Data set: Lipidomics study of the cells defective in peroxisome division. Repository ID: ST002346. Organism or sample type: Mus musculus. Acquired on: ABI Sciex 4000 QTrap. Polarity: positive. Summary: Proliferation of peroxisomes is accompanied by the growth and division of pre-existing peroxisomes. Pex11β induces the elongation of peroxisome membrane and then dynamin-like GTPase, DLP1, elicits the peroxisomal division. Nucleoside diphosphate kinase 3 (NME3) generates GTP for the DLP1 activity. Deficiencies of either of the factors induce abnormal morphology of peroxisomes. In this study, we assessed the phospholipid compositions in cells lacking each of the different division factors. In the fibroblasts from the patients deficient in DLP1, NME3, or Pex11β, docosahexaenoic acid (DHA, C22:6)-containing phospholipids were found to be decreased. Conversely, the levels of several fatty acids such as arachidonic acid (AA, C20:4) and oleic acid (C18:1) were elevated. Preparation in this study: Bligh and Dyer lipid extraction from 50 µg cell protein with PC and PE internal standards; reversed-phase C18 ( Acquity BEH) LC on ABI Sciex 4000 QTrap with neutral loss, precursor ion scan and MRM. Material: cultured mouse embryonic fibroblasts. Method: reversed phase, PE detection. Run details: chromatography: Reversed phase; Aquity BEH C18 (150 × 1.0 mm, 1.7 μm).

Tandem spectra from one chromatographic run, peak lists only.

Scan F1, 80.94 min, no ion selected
strong (>30%): 420.7

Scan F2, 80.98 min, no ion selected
strong (>30%): 637.3 410.5

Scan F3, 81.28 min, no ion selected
strong (>30%): 878.2 529.4 420.8

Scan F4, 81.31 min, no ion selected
strong (>30%): 858.9 747.9

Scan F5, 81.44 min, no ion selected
strong (>30%): 490.5

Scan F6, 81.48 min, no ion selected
strong (>30%): 459.8

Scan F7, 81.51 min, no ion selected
strong (>30%): 579.0

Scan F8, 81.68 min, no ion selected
strong (>30%): 408.6

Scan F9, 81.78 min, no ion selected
strong (>30%): 795.1 468.6

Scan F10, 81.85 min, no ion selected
strong (>30%): 535.6

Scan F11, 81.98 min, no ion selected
strong (>30%): 887.8 828.4 648.4 629.4

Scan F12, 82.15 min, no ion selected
strong (>30%): 1105.7
